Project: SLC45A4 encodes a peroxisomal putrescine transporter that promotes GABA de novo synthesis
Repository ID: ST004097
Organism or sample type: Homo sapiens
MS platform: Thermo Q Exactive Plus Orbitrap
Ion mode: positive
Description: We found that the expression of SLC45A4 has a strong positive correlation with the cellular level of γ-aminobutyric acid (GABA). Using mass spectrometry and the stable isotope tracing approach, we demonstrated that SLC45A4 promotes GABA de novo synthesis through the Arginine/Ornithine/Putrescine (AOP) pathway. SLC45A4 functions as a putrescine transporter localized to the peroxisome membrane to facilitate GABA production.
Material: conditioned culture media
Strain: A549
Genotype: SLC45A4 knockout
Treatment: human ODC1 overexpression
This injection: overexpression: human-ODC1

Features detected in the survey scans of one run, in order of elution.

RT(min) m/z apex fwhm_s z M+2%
12.76 240.131 3.8e4 4 - -
12.76 142.086 3.9e4 11 - -
12.78 111.017 4.3e4 17 - -
12.78 113.054 4.0e4 18 - -
12.79 156.948 7.5e4 109 - -
12.79 451.288 4.5e4 4 - -
12.79 252.189 4.1e4 19 - -
12.81 262.907 3.9e4 16 - -
12.82 182.032 4.2e4 6 - -
12.83 219.110 8.1e4 61 - -
12.84 151.197 1.9e5 34 - -
12.84 150.179 1.7e5 34 - -
12.84 203.223 5.4e4 24 - -
12.84 134.118 4.7e4 51 - -
12.84 392.288 3.9e4 9 - -
12.84 157.170 5.0e4 106 - -
12.84 268.176 4.7e4 11 - -
12.85 206.028 3.9e4 5 - -
12.85 207.086 3.8e4 7 - -
12.86 372.259 4.0e4 21 - -
12.87 145.134 3.9e4 15 - -
12.87 158.096 4.0e4 32 - -
12.89 117.030 4.1e4 21 - -
12.90 147.162 4.8e4 27 - -
12.90 105.043 4.8e4 128 - -
12.90 166.052 4.5e4 26 - -
12.90 111.017 3.9e4 7 - -
12.90 94.066 3.8e4 9 - -
12.90 176.139 1.8e5 178 - -
12.91 133.983 4.4e4 25 - -
12.91 366.139 4.1e4 11 - -
12.91 205.107 3.9e4 28 - -
12.91 245.099 3.8e4 14 - -
12.91 135.176 3.7e4 13 - -
12.91 153.206 6.0e4 38 - -
12.91 184.046 5.1e4 23 - -
12.91 174.149 3.9e4 8 - -
12.92 262.982 5.0e4 46 - -
12.92 200.023 1.0e5 41 - -
12.92 241.050 7.0e4 38 - -
12.92 252.171 5.8e4 79 - -
12.92 150.113 4.1e4 36 - -
12.92 446.260 3.9e4 10 - -
12.94 112.112 1.2e5 48 - -
12.94 222.005 7.8e4 50 - -
12.94 167.049 6.3e4 38 - -
12.94 247.004 5.3e4 31 - -
12.94 115.123 4.7e4 50 - -
12.94 204.123 3.9e4 10 - -
12.95 186.995 6.2e4 56 - -
12.95 142.134 5.3e4 41 - -
12.95 197.090 6.5e4 213 - -
12.95 182.139 4.5e4 40 - -
12.96 200.237 4.1e4 120 - -
12.98 222.055 4.3e4 43 - -
12.98 650.396 3.8e4 1 - -
12.99 210.113 3.9e4 8 - -
12.99 342.176 3.8e4 12 - -
13.00 244.166 4.5e4 53 - -
13.00 370.244 4.3e4 22 - -
13.01 127.123 4.5e4 63 - -
13.01 202.994 4.5e4 30 - -
13.01 207.086 4.1e4 6 - -
13.01 226.165 3.9e4 41 - -
13.01 206.078 3.9e4 16 - -
13.02 280.954 4.6e4 36 - -
13.02 206.027 3.9e4 13 - -
13.03 222.170 4.2e4 4 - -
13.04 206.129 4.5e4 197 - -
13.04 187.058 1.9e5 269 - -
13.04 169.086 3.9e4 2 - -
13.06 224.121 4.0e4 10 - -
13.06 258.103 3.9e4 3 - -
13.06 184.889 7.1e4 58 - -
13.07 87.067 6.7e4 62 - -
13.07 117.066 5.1e4 94 - -
13.07 131.082 4.4e4 118 - -
13.07 198.185 4.3e4 6 - -
13.08 207.123 4.0e4 26 - -
13.08 183.113 3.9e4 29 - -
13.09 158.067 4.1e4 1 - -
13.09 372.259 4.0e4 7 - -
13.09 128.107 4.3e4 21 - -
13.10 284.134 4.0e4 6 - -
13.10 184.097 3.8e4 3 - -
13.10 114.067 4.7e4 113 - -
13.10 197.128 4.2e4 28 - -
13.11 141.102 4.8e4 305 - -
13.11 120.102 5.1e4 155 - -
13.11 240.108 4.7e4 13 - -
13.12 200.989 5.6e4 28 - -
13.12 126.066 5.2e4 196 - -
13.13 150.076 4.0e4 4 - -
13.13 158.096 4.0e4 4 - -
13.13 162.112 4.0e4 3 - -
13.13 76.076 3.8e4 16 - -
13.14 259.115 4.7e4 176 - -
13.14 105.043 4.0e4 4 - -
13.14 564.359 3.7e4 4 - -
13.14 227.175 4.1e4 16 - -
13.15 116.046 1.6e5 55 - -
13.15 201.037 4.0e4 13 - -
13.15 147.065 3.9e4 19 - -
13.16 370.244 4.3e4 7 - -
13.17 153.103 4.4e4 34 - -
13.17 117.030 3.9e4 8 - -
13.17 183.077 3.8e4 4 - -
13.19 158.081 3.8e4 11 - -
13.19 158.067 4.8e4 20 - -
13.19 132.066 4.5e4 69 - -
13.19 207.086 3.8e4 16 - -
13.20 222.149 4.1e4 50 - -
13.20 162.076 1.3e5 57 - -
13.20 204.123 4.1e4 17 - -
13.20 168.066 3.8e4 6 - -
13.21 178.072 3.8e4 6 - -
13.22 264.253 5.4e4 278 - -
13.22 180.087 3.9e4 14 - -
13.22 184.118 3.9e4 6 - -
13.22 126.092 3.9e4 4 - -
13.22 243.064 3.9e4 23 - -
13.23 130.050 7.2e4 67 - -
13.23 95.086 4.2e4 12 - -
13.23 112.076 4.9e4 79 - -
13.23 103.039 4.7e4 38 - -
13.23 179.128 4.0e4 7 - -
13.23 284.870 3.8e4 4 - -
13.25 145.061 3.8e4 11 - -
13.25 158.922 3.8e4 8 - -
13.26 257.933 1.1e5 13 - -
13.26 175.108 5.0e4 59 - -
13.26 182.082 3.8e4 4 - -
13.26 134.967 1.2e5 192 - -
13.26 143.082 4.3e4 80 - -
13.26 158.081 3.8e4 3 - -
13.27 157.050 4.5e4 69 - -
13.27 181.134 3.8e4 9 - -
13.27 203.092 3.7e4 5 - -
13.28 150.076 4.3e4 69 - -
13.28 158.056 5.2e4 57 - -
13.28 262.888 5.0e4 10 - -
13.28 158.096 3.9e4 5 - -
13.28 183.077 3.8e4 9 - -
13.29 146.092 5.1e4 56 - -
13.29 89.048 4.2e4 19 - -
13.31 222.062 8.6e4 42 - -
13.31 157.170 3.9e4 17 - -
13.31 148.060 6.3e4 44 - -
13.32 222.170 4.5e4 2 - -
13.33 429.275 4.4e4 5 - -
13.33 250.058 4.3e4 27 - -
13.33 370.244 4.0e4 12 - -
13.33 200.005 3.9e4 9 - -
13.34 150.113 4.0e4 4 - -
13.34 182.081 3.9e4 7 - -
13.34 164.921 3.9e4 8 - -
13.35 278.211 5.0e4 84 - -
13.35 328.145 4.2e4 11 - -
13.36 392.264 9.8e4 72 - -
13.37 106.050 4.1e4 28 - -
13.38 142.939 1.1e5 31 - -
13.38 207.159 4.6e4 136 - -
13.39 194.147 4.8e4 158 - -
13.39 266.160 4.6e4 64 - -
13.40 154.123 4.2e4 77 - -
13.40 144.066 3.8e4 2 - -
13.40 173.129 3.8e4 1 - -
13.41 158.081 4.3e4 12 - -
13.41 503.330 4.0e4 6 - -
13.42 354.264 4.7e4 129 - -
13.42 200.968 4.3e4 18 - -
13.42 131.056 4.3e4 114 - -
13.42 95.086 4.1e4 16 - -
13.43 326.196 4.5e4 7 - -
13.43 228.123 4.2e4 58 - -
13.43 268.175 4.0e4 38 - -
13.43 212.128 3.7e4 5 - -
13.43 203.068 1.7e5 75 - -
13.43 103.039 4.3e4 35 - -
13.44 302.196 4.6e4 27 - -
13.44 115.095 4.2e4 116 - -
13.44 179.118 4.0e4 13 - -
13.44 198.062 3.9e4 5 - -
13.44 135.102 3.8e4 11 - -
13.44 204.123 4.1e4 30 - -
13.44 584.356 3.9e4 3 - -
13.45 210.113 4.8e4 81 - -
13.45 344.207 4.4e4 56 - -
13.45 392.287 4.4e4 38 - -
13.45 166.098 4.2e4 12 - -
13.45 252.189 3.9e4 18 - -
13.45 238.092 3.8e4 5 - -
13.45 209.078 3.8e4 8 - -
13.45 109.102 3.8e4 3 - -
13.46 183.076 4.7e4 18 - -
13.46 206.067 4.6e4 136 - -
13.48 195.114 8.9e4 150 - -
13.48 386.238 5.5e4 102 - -
13.48 178.986 4.9e4 139 - -
13.48 89.048 4.1e4 12 - -
